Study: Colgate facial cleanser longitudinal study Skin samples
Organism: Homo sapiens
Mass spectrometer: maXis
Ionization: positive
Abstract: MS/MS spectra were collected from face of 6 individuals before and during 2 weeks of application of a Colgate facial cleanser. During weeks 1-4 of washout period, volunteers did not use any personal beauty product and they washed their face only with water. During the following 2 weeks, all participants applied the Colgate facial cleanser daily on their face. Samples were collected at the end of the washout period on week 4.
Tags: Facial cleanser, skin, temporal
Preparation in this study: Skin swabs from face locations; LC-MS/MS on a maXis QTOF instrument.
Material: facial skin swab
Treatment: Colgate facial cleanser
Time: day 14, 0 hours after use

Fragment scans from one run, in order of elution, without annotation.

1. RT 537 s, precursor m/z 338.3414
mz,intensity
154.130,92
177.161,100
186.015,36
196.176,95
212.198,73
263.052,92
304.310,98
314.899,68
321.307,75

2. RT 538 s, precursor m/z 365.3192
mz,intensity
99.047,15
115.077,22
168.095,12
185.133,16
225.167,14
237.171,12
253.197,14
259.238,14
335.283,12
349.308,14
349.352,13
351.367,12
363.249,13
365.321,100

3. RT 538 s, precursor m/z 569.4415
mz,intensity
153.089,11
177.119,9
227.128,9
275.123,12
283.262,11
297.244,8
311.318,8
313.246,9
325.267,9
373.198,8
552.494,11
553.518,15
566.478,8
569.439,100

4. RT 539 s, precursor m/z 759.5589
mz,intensity
157.105,4
172.138,3
175.135,4
217.144,4
233.169,4
273.199,5
347.241,4
391.226,3
449.969,4
459.396,3
512.375,3
756.486,3
757.550,5
759.560,100

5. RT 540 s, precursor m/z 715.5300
mz,intensity
125.080,3
200.172,4
201.175,3
203.121,3
203.141,4
245.250,3
249.184,4
305.235,2
315.159,3
411.312,3
531.327,3
544.403,4
712.570,3
715.530,100

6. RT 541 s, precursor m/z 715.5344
mz,intensity
111.044,3
153.089,3
171.151,3
191.180,5
203.123,4
204.130,3
266.103,4
302.807,3
391.293,3
432.302,3
444.319,4
571.428,3
690.962,3
715.531,100

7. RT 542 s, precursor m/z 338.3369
mz,intensity
100.107,15
124.083,12
125.101,15
142.120,13
163.155,29
177.123,13
237.149,16
255.258,33
301.261,11
321.273,5
322.319,21
338.341,100

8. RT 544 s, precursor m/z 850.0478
mz,intensity
543.961,5
563.965,7
675.988,12
808.002,100
808.997,16
850.049,31

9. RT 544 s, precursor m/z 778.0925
mz,intensity
135.114,6
137.136,6
145.078,6
203.130,6
205.143,6
229.144,6
255.153,7
337.958,7
429.955,9
449.963,10
693.994,100
694.997,11
736.043,26
778.099,40

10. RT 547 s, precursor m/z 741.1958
mz,intensity
239.094,32
299.063,100
300.061,22
326.954,14
355.066,18
359.026,36
415.034,13
416.038,12
429.090,20
430.089,22
431.098,15
503.108,44
504.110,20
505.098,24

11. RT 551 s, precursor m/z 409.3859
mz,intensity
97.101,21
108.090,23
110.102,29
175.147,32
202.166,20
203.175,79
205.193,20
261.168,21
271.248,37
285.257,24
316.306,26
328.314,27
407.301,31
409.389,100

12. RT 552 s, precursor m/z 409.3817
mz,intensity
97.104,19
149.135,24
159.115,17
161.136,19
163.151,31
175.151,24
187.144,18
189.159,20
215.182,19
271.248,27
272.239,19
279.206,17
285.250,26
409.377,100

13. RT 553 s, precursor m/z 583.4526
mz,intensity
117.091,7
124.119,9
126.134,10
167.144,11
175.128,9
178.058,9
195.101,8
298.249,7
310.259,7
327.247,9
402.975,7
547.560,7
581.546,8
583.452,100

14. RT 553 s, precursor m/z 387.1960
mz,intensity
275.231,9
341.193,30
385.252,4
385.289,23
385.347,13
387.197,100

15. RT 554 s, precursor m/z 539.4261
mz,intensity
87.047,4
166.101,3
233.173,3
250.254,11
281.253,3
282.277,5
304.285,3
313.267,3
373.112,3
522.480,5
524.502,3
537.361,4
537.587,5
539.430,100

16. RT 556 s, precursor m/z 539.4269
mz,intensity
179.143,6
191.175,5
207.092,5
223.065,6
238.254,17
250.253,73
251.252,6
264.269,10
268.266,14
282.278,9
504.495,8
522.480,32
523.490,12
539.431,100

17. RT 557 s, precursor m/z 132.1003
mz,intensity
108.517,21
121.965,100
123.962,8

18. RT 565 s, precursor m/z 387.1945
mz,intensity
174.137,14
193.197,9
201.131,14
201.162,14
255.119,14
299.260,8
300.320,15
367.343,11
370.844,11
385.150,12
385.248,10
385.308,15
385.342,29
387.198,100

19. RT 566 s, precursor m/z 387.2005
mz,intensity
177.128,13
185.133,5
201.166,5
225.049,12
241.106,16
241.191,10
243.198,8
339.342,11
368.334,14
385.215,6
385.245,10
385.345,25
385.695,9
387.202,100

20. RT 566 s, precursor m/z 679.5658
mz,intensity
115.116,20
117.090,100
157.116,19
173.157,17
175.131,47
197.228,39
255.271,39
291.209,18
313.306,27
314.315,20
372.350,20
597.964,24
676.510,27
677.424,49

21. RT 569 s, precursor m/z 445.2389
mz,intensity
128.108,16
193.081,18
204.153,15
225.050,19
257.226,9
262.162,17
313.240,18
359.025,12
359.124,23
399.242,16
430.082,17
443.275,25
443.339,31
445.238,100

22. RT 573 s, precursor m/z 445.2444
mz,intensity
97.065,23
153.093,19
186.044,18
191.143,25
213.143,16
223.164,13
341.182,9
359.038,16
385.156,21
385.234,16
399.235,33
429.097,29
430.098,14
443.334,100

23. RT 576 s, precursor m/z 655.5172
mz,intensity
87.043,13
92.005,4
109.099,6
199.170,5
203.122,5
227.197,10
317.196,4
359.018,5
407.302,9
479.322,4
563.409,5
597.867,6
653.546,6
655.508,100

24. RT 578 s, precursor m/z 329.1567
mz,intensity
166.091,11
238.227,13
282.275,19
327.286,15
329.154,100

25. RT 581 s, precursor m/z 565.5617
mz,intensity
105.073,20
115.084,12
210.196,10
281.290,13
282.275,87
283.274,23
299.302,31
309.327,20
310.308,100
311.314,11
335.266,9
490.040,9
545.515,12
565.560,71

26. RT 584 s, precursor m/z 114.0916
mz,intensity
113.050,14
114.092,100

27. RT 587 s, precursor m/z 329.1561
mz,intensity
141.076,13
143.069,16
173.099,22
253.173,16
285.912,18
286.073,17
291.198,14
294.167,15
310.197,20
327.171,21
329.153,100

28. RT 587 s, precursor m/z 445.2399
mz,intensity
127.150,36
251.241,14
267.124,26
267.150,17
285.260,22
328.212,13
331.141,21
365.276,15
365.310,28
367.343,21
386.182,20
443.314,20
443.337,20
445.240,100

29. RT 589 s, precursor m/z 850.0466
mz,intensity
299.931,4
319.929,4
523.967,6
563.973,5
675.973,16
808.001,100
809.007,22
809.992,4
850.046,45

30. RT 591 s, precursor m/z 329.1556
mz,intensity
137.053,24
145.103,12
149.096,18
157.125,12
255.158,20
263.889,16
269.134,24
286.128,15
288.829,27
312.956,16
329.155,100

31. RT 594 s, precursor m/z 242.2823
mz,intensity
186.041,73
200.204,48
201.079,100

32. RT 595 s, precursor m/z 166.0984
mz,intensity
124.086,12
166.098,100

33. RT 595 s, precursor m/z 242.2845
mz,intensity
173.989,5
213.995,6
238.857,3
242.281,100

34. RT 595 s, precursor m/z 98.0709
mz,intensity
97.077,15
98.071,100

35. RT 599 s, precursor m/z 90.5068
mz,intensity
78.997,51
87.004,44
88.002,100
89.006,53

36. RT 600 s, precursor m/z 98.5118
mz,intensity
77.996,66
85.941,38
87.004,30
88.932,54
97.011,100
